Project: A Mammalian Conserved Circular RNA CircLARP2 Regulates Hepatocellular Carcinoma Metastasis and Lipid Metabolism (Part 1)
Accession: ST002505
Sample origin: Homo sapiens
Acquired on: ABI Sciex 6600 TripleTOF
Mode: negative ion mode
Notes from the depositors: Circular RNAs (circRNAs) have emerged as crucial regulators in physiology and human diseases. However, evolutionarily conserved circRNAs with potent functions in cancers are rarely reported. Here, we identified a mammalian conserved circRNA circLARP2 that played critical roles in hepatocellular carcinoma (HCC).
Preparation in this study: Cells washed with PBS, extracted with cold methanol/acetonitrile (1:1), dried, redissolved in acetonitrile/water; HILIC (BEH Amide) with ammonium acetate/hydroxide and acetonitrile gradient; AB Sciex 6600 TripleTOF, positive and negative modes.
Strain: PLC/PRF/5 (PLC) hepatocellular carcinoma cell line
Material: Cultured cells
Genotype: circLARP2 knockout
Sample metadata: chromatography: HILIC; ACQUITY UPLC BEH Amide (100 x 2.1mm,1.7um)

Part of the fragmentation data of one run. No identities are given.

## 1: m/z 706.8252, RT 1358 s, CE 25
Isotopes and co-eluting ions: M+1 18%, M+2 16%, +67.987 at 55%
83.9878|7%
102.9565|7%
112.9852|16%
174.9559|26%
301.9006|11%
304.9157|100%
425.2241|7%
434.8751|83%
502.8582|9%

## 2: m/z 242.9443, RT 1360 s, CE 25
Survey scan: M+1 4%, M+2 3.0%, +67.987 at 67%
146.9608|28%
174.9559|100%

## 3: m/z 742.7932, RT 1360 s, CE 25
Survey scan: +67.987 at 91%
88.0058|30%
102.9564|42%
112.9851|83%
174.9552|29%
188.0312|30%
278.9166|34%
408.8767|70%
538.8329|100%
555.9640|35%
679.0497|30%

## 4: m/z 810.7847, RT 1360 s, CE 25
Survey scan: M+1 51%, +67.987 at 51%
86.8689|30%
112.9851|81%
322.1883|32%
337.8619|31%
395.6754|31%
408.8740|48%
538.8378|100%
648.1137|35%

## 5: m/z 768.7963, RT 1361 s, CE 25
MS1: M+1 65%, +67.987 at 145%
102.9562|21%
112.9855|47%
116.1064|19%
174.9566|28%
217.9138|18%
246.1304|18%
304.9156|100%
434.8733|64%
564.8286|55%
668.0364|24%

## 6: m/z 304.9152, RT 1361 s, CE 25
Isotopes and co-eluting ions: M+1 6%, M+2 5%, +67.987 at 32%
146.9608|17%
174.9559|100%
304.9149|4%

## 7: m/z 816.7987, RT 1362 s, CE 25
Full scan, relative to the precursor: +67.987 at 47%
112.9851|79%
182.9110|41%
225.0636|41%
301.9037|46%
408.8737|96%
476.8613|100%
596.6160|43%

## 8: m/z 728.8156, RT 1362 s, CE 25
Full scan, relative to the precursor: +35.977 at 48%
102.9561|32%
112.9853|56%
304.9156|100%
388.8905|34%
524.7912|28%

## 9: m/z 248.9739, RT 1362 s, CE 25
112.9849|80%
180.9106|66%
198.9220|5%
248.9740|100%

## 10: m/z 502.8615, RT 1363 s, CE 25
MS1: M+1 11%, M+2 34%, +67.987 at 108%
174.9559|51%
304.9150|100%
366.8965|4%
374.7937|3%
434.8743|9%

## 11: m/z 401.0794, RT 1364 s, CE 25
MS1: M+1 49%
112.9846|87%
174.9561|47%
216.1918|27%
248.9037|50%
264.8749|24%
264.9401|40%
313.1005|45%
331.1108|100%
332.8629|25%
357.0894|75%

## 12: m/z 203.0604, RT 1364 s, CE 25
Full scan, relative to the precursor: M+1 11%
114.9380|5%
118.9655|10%
156.9990|5%
158.9975|3%
161.0130|100%
203.0602|20%

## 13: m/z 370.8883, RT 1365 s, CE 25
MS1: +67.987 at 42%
82.8842|10%
93.8986|11%
166.9241|100%
174.9569|57%
234.9135|27%

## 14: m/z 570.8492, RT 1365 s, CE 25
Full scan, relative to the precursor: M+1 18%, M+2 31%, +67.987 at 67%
112.9847|4%
127.8916|3%
174.9559|32%
278.9155|4%
304.9150|100%
366.8984|4%
434.8748|36%

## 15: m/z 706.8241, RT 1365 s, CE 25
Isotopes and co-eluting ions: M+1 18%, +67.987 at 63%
112.9850|25%
174.9558|24%
174.9714|7%
236.7858|8%
265.0146|8%
304.9153|100%
434.8754|97%

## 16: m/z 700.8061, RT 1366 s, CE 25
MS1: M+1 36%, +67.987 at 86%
112.9852|36%
174.9564|38%
191.9460|11%
278.9158|13%
292.2596|13%
304.9152|100%
349.9741|11%
434.8740|47%
564.8334|34%
674.3812|11%

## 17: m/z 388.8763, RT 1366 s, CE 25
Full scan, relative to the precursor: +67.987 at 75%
78.8733|9%
146.9605|8%
174.9558|100%
206.8964|10%
252.9103|27%
253.2517|9%
276.8974|12%
293.9978|8%
304.9141|9%
332.6912|9%

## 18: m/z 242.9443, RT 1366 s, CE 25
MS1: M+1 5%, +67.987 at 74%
146.9608|28%
174.9559|100%

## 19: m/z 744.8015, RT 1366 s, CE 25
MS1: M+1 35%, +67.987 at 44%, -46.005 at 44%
112.9849|100%
174.9568|48%
214.9944|84%
235.8146|31%
364.1475|32%
404.8631|50%
428.7507|38%
472.8559|68%
540.8380|52%
609.4385|34%

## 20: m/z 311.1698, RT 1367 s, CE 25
146.9608|8%
174.9559|100%
242.9439|3%
282.8786|9%
311.1693|4%

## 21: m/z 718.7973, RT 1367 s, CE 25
102.9559|40%
112.9851|94%
174.9560|100%
217.8959|34%
242.9449|76%
304.9149|55%
378.8620|42%
446.8470|59%
514.8376|33%
536.8459|41%

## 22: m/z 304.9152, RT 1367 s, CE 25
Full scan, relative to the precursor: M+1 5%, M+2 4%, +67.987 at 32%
146.9608|18%
174.9560|100%
304.9151|3%

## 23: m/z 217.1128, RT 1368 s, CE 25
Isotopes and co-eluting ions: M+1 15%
87.0083|9%
96.9591|30%
127.8699|16%
133.0181|11%
146.9609|28%
148.9498|23%
159.8600|22%
170.8839|19%
175.0652|100%
217.1125|25%

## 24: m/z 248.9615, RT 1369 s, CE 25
112.9850|100%
180.9103|72%
198.9219|7%

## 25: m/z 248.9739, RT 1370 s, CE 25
112.9850|88%
180.9103|60%
198.9216|6%
248.9740|100%

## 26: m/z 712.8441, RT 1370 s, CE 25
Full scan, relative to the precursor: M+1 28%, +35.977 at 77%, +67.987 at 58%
102.9560|7%
112.9851|25%
174.9561|16%
213.9036|12%
213.9244|12%
304.9152|100%
372.9038|18%
440.8291|15%
440.8916|10%
508.8166|12%

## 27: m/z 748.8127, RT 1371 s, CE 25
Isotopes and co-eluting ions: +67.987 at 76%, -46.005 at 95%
78.0759|19%
102.9561|20%
111.0325|19%
112.9847|55%
114.8370|21%
174.9569|24%
278.9154|23%
408.8734|100%
476.8635|65%
556.2260|19%

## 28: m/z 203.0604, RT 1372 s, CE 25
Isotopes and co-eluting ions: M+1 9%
114.9382|5%
118.9656|9%
156.9987|5%
158.9974|4%
161.0130|100%
203.0602|23%

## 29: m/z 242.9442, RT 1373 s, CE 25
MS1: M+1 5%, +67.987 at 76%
146.9608|28%
174.9559|100%

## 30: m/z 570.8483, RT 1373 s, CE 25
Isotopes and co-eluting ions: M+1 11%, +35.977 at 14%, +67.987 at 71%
112.9845|3%
174.9560|35%
213.8272|10%
304.9150|100%
366.9016|4%
419.3054|4%
434.8757|37%

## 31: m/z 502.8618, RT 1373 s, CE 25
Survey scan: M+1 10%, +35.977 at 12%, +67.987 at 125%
174.9560|51%
215.0403|6%
304.9151|100%
434.8731|11%

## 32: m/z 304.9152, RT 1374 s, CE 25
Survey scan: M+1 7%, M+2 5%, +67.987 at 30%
146.9608|17%
174.9559|100%
304.9150|4%

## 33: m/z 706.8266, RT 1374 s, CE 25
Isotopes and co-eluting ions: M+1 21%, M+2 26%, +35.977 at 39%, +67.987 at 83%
112.9848|21%
151.0509|9%
174.9561|25%
213.7516|19%
301.9558|9%
304.9153|98%
374.3422|8%
434.8751|100%
502.8644|17%
570.7936|9%

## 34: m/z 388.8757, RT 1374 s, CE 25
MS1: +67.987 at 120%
91.8821|9%
138.0134|13%
174.9559|100%
252.9089|19%
271.3210|10%
276.8990|15%
304.9160|10%

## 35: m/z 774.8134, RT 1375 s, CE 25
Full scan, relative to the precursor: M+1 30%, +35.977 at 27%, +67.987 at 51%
112.9849|29%
129.9755|13%
174.9565|20%
208.8317|15%
304.9160|100%
434.8732|86%
502.8615|23%
525.7581|13%
570.7908|20%

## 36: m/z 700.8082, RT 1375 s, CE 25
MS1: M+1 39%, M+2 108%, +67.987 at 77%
112.9853|45%
174.9567|42%
214.2011|29%
214.2257|24%
301.9419|18%
304.9158|100%
419.2094|16%
434.8740|50%
496.8578|20%
564.8384|30%

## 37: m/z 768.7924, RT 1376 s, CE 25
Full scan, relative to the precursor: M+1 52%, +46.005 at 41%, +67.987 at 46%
112.9853|40%
161.0344|19%
174.9564|26%
304.9144|100%
434.8755|64%
564.8354|39%
596.1779|19%
755.0779|20%

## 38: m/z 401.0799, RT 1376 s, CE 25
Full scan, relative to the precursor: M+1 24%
112.9849|100%
174.9554|42%
248.9036|48%
264.8760|33%
264.9382|28%
270.8844|26%
313.0993|44%
331.1110|86%
357.0898|59%
361.0847|19%

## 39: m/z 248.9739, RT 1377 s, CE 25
112.9850|82%
180.9102|49%
180.9728|3%
198.9217|5%
248.9741|100%

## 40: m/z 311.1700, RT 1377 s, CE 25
146.9609|9%
174.9560|100%
242.9444|4%
282.8784|8%
311.1703|5%

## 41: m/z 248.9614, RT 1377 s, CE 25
112.9850|100%
180.9102|59%
198.9216|5%

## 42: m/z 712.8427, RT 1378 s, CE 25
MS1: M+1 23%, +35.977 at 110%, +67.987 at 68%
112.9852|17%
174.9565|16%
294.8857|6%
304.9147|100%
357.1330|5%
372.9043|21%
440.8336|9%
440.8939|8%
508.8194|12%
606.2690|7%

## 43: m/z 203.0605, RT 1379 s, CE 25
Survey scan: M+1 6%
114.9384|5%
118.9657|10%
156.9988|4%
158.9974|4%
161.0129|100%
203.0603|23%

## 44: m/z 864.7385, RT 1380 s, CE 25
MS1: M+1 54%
95.8788|44%
112.9849|100%
163.0652|43%
174.9556|54%
203.9424|42%
301.6966|48%
304.9134|98%

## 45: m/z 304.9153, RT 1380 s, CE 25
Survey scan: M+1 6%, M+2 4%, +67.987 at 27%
146.9609|16%
174.9560|100%
304.9154|4%

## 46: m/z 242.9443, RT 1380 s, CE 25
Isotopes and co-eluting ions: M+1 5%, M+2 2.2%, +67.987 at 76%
146.9608|27%
174.9560|100%

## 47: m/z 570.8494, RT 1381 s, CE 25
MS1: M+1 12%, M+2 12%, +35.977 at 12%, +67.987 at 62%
174.9561|34%
213.8077|8%
256.9398|4%
304.9151|100%
434.8732|33%
462.7728|3%

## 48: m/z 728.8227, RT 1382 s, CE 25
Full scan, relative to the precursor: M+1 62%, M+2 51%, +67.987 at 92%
104.0211|23%
112.9851|84%
155.9232|25%
165.9179|26%
174.9564|48%
301.9503|49%
304.9166|100%
388.8922|54%

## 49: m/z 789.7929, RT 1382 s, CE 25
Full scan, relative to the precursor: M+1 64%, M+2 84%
102.9564|38%
112.9853|100%
217.9025|53%
257.3246|37%

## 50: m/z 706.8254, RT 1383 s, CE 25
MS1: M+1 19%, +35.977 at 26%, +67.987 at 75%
112.9849|17%
131.1447|7%
174.9563|29%
214.7574|13%
255.9035|7%
304.9154|94%
434.8737|100%
502.8614|14%
653.3101|8%

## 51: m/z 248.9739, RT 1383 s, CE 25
112.9849|99%
180.9126|56%
180.9725|4%
198.9214|5%
248.9740|100%

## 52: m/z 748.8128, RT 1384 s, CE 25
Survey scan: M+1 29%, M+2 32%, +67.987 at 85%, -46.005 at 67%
102.9569|17%
112.9851|40%
119.0099|17%
214.8026|38%
214.8228|19%
278.9152|22%
408.8747|100%
476.8626|49%
699.5171|18%
707.1108|17%

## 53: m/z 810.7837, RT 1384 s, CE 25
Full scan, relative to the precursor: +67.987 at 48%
112.9848|57%
119.9837|23%
159.8907|26%
304.9138|28%
404.7144|29%
538.8323|100%
626.2700|28%
773.4398|32%

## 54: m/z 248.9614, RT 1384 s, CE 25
112.9849|100%
180.9100|56%
198.9222|4%

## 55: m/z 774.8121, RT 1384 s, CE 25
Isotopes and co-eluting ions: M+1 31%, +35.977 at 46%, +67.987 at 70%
102.9563|17%
112.9849|32%
174.9561|22%
213.9653|44%
304.9173|72%
434.8753|100%
502.8526|15%

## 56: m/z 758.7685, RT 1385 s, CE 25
112.9853|92%
174.9556|50%
304.9141|100%
408.8712|39%
418.8976|68%

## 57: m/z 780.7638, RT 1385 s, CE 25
112.9849|41%
174.9568|21%
184.0228|14%
304.9139|100%
372.9029|20%
396.6593|15%
440.8898|18%
508.8221|20%

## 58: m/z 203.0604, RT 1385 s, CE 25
114.9378|5%
118.9656|11%
156.9992|4%
158.9975|4%
161.0130|100%
203.0603|25%

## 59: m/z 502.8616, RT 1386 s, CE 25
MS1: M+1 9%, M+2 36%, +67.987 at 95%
174.9559|47%
301.9037|3%
304.9153|100%
434.8716|13%

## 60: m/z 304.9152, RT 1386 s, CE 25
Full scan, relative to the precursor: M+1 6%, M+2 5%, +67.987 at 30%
146.9608|17%
174.9559|100%
304.9149|4%

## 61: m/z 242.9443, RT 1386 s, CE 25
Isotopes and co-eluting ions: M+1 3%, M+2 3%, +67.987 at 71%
146.9608|28%
174.9559|100%

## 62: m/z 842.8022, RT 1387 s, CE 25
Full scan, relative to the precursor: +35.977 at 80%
99.9644|24%
112.9854|55%
164.0249|25%
168.8865|22%
217.9171|25%
233.1273|25%
304.9160|74%
434.8740|100%

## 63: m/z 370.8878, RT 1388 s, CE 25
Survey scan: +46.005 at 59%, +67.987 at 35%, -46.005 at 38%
166.9238|100%
174.9566|53%
234.9143|27%
271.0382|15%
302.8434|23%

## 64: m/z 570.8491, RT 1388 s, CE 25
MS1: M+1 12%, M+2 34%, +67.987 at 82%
82.8916|3%
112.9849|5%
113.9808|3%
174.9559|37%
304.9153|100%
366.9005|4%
434.8748|36%
533.9790|3%

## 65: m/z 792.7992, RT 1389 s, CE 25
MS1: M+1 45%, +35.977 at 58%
92.0835|31%
112.9854|100%
120.1168|34%
174.9564|33%
196.9258|33%
211.1252|48%
413.0040|39%
429.4507|39%
579.1708|41%
584.0242|39%

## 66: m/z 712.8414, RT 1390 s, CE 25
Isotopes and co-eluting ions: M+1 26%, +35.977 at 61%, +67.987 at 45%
102.9564|8%
112.9853|24%
174.9567|21%
301.9382|9%
304.9147|100%
372.9039|25%
438.3512|8%
440.8307|15%
440.8952|9%
508.8227|15%

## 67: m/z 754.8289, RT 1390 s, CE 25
112.9852|68%
129.9743|23%
174.9556|31%
278.9158|100%
304.9176|35%
330.1437|22%
346.9031|36%
414.8921|70%

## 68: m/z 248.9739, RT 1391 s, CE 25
112.9849|93%
180.9126|46%
180.9729|3%
198.9213|4%
248.9740|100%

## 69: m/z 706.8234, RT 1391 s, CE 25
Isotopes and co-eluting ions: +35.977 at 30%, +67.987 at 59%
76.0074|7%
112.9849|34%
174.9560|26%
231.9089|7%
288.9386|9%
304.9152|100%
419.1992|9%
434.8734|98%
502.8645|12%

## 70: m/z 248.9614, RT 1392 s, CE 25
112.9850|100%
136.9319|3%
180.9127|52%
198.9212|5%

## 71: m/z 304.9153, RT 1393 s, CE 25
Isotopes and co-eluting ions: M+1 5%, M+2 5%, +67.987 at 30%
146.9608|16%
174.9560|100%
304.9156|4%

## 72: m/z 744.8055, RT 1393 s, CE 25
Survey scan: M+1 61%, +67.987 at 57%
112.9852|100%
174.9556|44%
214.0215|54%
214.0395|51%
219.0821|37%
290.3531|36%
301.9061|56%
404.8649|80%
472.8531|69%
540.8403|76%

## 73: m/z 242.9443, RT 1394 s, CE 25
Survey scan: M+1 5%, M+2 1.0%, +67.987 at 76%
146.9608|26%
174.9560|100%

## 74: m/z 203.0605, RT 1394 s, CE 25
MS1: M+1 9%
114.9383|6%
118.9655|11%
156.9987|5%
158.9974|5%
161.0130|100%
203.0605|24%

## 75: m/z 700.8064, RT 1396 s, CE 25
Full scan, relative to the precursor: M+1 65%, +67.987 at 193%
112.9850|24%
113.0374|11%
174.9554|23%
217.9007|11%
304.9158|100%
348.7901|11%
417.9552|12%
434.8743|29%
564.8346|17%

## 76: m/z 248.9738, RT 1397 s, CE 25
112.9850|91%
180.9126|37%
180.9236|11%
198.9214|5%
248.9741|100%

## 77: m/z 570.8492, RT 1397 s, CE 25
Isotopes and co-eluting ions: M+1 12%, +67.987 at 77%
112.9848|3%
174.9558|34%
217.9687|3%
304.9150|100%
366.8921|5%
434.8718|36%
485.6971|3%

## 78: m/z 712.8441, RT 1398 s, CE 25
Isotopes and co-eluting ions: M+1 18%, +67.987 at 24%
102.9563|11%
112.9854|17%
174.9565|22%
218.0349|7%
304.9156|100%
372.9037|20%
440.8310|14%
440.8952|7%
707.0255|7%

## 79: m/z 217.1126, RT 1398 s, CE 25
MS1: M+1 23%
96.9594|26%
127.8703|15%
133.0182|11%
146.9611|35%
148.9568|27%
159.8599|13%
170.8841|18%
175.0651|100%
215.1377|12%
217.1124|19%

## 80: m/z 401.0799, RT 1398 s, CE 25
112.9849|94%
174.9568|32%
248.9040|64%
264.8771|31%
264.9383|23%
286.9586|24%
313.0995|45%
331.1107|100%
333.0011|22%
357.0912|70%

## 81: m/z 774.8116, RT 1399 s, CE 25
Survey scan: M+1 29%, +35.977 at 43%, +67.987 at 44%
99.9041|16%
112.9848|51%
174.9569|23%
304.9148|85%
434.8768|100%
502.8641|24%

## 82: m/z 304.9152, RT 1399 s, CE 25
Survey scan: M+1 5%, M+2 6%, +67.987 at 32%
146.9608|16%
174.9559|100%
304.9149|4%

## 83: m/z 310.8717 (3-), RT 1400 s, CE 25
146.9607|4%
174.9560|100%
242.9443|11%
282.8788|6%
310.8743|6%

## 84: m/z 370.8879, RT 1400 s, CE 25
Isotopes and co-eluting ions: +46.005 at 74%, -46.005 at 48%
124.1184|11%
166.9238|100%
174.9560|51%
234.9131|21%

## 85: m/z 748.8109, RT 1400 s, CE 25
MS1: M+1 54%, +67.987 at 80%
112.9851|48%
174.9550|25%
229.7368|18%
278.9156|29%
324.2368|16%
397.3145|20%
408.8734|100%
419.3569|18%
476.8640|73%
532.5212|18%

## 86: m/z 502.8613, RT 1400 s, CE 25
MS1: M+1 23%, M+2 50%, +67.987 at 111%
174.9561|46%
304.9154|100%
366.8959|4%
434.8752|16%

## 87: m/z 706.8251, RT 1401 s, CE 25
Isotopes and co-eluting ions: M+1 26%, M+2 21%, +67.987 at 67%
112.9850|20%
138.8830|7%
142.8503|8%
174.9563|17%
190.0726|8%
213.9084|11%
213.9308|15%
304.9148|100%
434.8745|75%
646.2471|8%

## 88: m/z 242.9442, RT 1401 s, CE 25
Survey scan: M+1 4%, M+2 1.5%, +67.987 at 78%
146.9609|27%
174.9560|100%

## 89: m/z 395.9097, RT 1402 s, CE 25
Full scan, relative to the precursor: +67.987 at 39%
174.9554|13%
191.9464|100%
214.0297|22%
259.9344|8%

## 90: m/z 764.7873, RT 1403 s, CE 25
82.0114|28%
112.9848|100%
126.0475|29%
174.9561|39%
260.7736|35%
288.9368|50%
304.9160|36%
419.2424|33%
424.8499|65%
434.8770|54%

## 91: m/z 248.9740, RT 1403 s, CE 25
112.9850|100%
180.9125|44%
180.9234|12%
180.9719|4%
198.9219|4%
248.9741|97%

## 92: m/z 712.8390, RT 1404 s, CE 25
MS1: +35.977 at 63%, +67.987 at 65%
80.0673|6%
102.9551|7%
112.9850|22%
174.9564|17%
250.7908|6%
304.9147|100%
325.3810|7%
372.9034|20%
419.7230|6%
508.8202|13%

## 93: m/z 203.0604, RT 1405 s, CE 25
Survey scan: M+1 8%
114.9380|5%
118.9657|9%
156.9996|5%
158.9973|6%
161.0130|100%
203.0603|24%

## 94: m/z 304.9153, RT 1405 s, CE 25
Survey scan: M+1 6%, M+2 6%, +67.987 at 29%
146.9608|16%
174.9560|100%
304.9153|3%

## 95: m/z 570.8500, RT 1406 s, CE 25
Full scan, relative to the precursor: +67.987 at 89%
112.9846|5%
141.1799|4%
174.9561|34%
304.9152|100%
366.8999|4%
434.8742|38%

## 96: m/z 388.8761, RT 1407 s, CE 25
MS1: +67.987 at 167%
80.9393|6%
138.0834|8%
146.9612|9%
174.9559|100%
184.9500|10%
252.9111|19%
276.8990|9%
286.1609|8%
372.3562|8%

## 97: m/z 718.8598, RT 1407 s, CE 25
102.9560|31%
112.9847|67%
174.9562|90%
242.9442|100%
304.9175|31%
310.9318|40%
378.8601|61%
378.9166|29%
448.1873|29%
514.8340|32%

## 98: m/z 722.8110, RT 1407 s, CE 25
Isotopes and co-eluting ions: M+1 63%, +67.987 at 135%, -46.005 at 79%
93.8646|25%
102.9563|32%
112.1008|26%
112.9851|81%
123.0018|25%
174.9563|50%
287.6940|31%
304.9153|100%
382.8761|63%
434.8762|42%

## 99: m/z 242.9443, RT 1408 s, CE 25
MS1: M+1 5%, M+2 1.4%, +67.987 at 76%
146.9608|26%
174.9559|100%

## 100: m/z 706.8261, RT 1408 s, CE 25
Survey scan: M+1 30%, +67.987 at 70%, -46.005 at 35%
112.9851|21%
168.1352|6%
174.9567|25%
215.1531|11%
279.3094|8%
304.9155|100%
434.8763|78%
528.2922|7%
577.6956|7%

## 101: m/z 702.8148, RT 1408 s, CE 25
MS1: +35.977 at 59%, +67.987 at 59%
112.9850|53%
174.9560|51%
278.9167|43%
294.8871|89%
304.9157|100%
362.8761|29%
430.8790|33%

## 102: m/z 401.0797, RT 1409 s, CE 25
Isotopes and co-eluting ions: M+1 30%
112.9848|100%
174.9559|28%
180.9737|27%
248.9045|40%
264.8758|31%
264.9383|33%
313.0996|50%
331.1086|89%
333.0048|23%
357.0886|90%

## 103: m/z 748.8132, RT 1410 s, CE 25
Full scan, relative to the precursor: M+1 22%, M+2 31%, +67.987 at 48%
102.9557|17%
112.9850|36%
158.8326|14%
214.0428|53%
299.8976|14%
408.8760|100%
419.4906|20%
449.6828|16%
476.8638|57%
510.0363|16%

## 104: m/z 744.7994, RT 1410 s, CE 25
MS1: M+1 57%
86.0671|29%
102.9561|46%
108.0645|31%
112.9849|100%
156.9126|31%
281.2489|34%
304.9168|34%
404.8654|72%
472.8518|71%

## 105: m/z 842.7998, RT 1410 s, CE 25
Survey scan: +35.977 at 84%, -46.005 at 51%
103.0448|27%
112.9850|50%
138.9245|26%
176.0739|24%
232.8530|22%
304.9160|72%
410.9581|28%
434.8733|100%
583.5246|26%

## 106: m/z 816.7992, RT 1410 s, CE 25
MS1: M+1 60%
112.9851|79%
220.9602|28%
325.7849|32%
408.8734|100%
447.8158|30%
448.7652|27%
476.8672|71%
521.9392|34%
664.1290|29%

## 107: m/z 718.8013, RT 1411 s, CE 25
112.9856|75%
174.9571|100%
242.9462|87%
277.9171|25%
304.9144|43%
310.9333|52%
378.8643|39%
446.8485|71%
517.0420|25%
532.8558|26%

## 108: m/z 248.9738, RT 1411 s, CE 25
112.9850|93%
180.9125|36%
180.9236|11%
248.9740|100%

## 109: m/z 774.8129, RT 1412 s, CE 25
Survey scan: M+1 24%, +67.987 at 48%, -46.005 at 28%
102.9561|19%
112.9845|24%
155.0359|15%
174.9555|21%
291.0338|13%
304.9161|86%
324.8825|14%
434.8742|100%
502.8637|22%

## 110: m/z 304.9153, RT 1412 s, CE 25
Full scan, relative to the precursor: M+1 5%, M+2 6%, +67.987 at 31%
146.9608|17%
174.9560|100%
304.9149|4%

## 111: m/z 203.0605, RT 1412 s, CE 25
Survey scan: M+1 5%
114.9383|5%
118.9656|8%
156.9986|5%
158.9973|5%
161.0130|100%
203.0606|22%

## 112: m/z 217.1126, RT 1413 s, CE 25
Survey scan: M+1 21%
96.9594|27%
127.8698|16%
133.0180|14%
146.9606|35%
148.9479|12%
148.9573|24%
159.8603|15%
170.8828|12%
175.0651|100%
217.1128|16%

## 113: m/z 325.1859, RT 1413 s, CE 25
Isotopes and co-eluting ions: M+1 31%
108.9228|6%
146.9603|13%
174.9559|26%
188.9502|6%
189.0084|31%
325.1849|100%

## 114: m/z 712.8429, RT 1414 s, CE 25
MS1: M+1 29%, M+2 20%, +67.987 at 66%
102.9564|9%
112.9851|21%
174.9560|26%
278.9190|9%
304.9153|100%
372.9025|19%
440.8302|12%
440.8929|9%
508.8192|9%

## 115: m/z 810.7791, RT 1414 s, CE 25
96.1343|36%
112.9850|68%
215.0076|70%
271.7592|32%
381.9980|37%
392.2130|42%
408.8748|68%
538.8306|100%
598.3748|42%

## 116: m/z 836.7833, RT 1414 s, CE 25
75.8793|32%
112.9852|70%
140.9801|33%
154.0803|34%
174.9557|42%
217.9063|44%
304.9163|100%
434.8713|67%
465.4026|48%
564.8347|79%

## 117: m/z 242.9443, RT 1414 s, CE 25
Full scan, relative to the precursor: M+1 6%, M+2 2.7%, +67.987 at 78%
146.9608|27%
174.9560|100%

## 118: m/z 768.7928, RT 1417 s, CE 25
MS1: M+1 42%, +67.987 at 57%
79.0434|24%
112.9853|54%
174.9561|57%
296.9050|26%
304.9153|100%
338.7373|26%
434.8742|68%
628.8043|25%
652.5438|26%
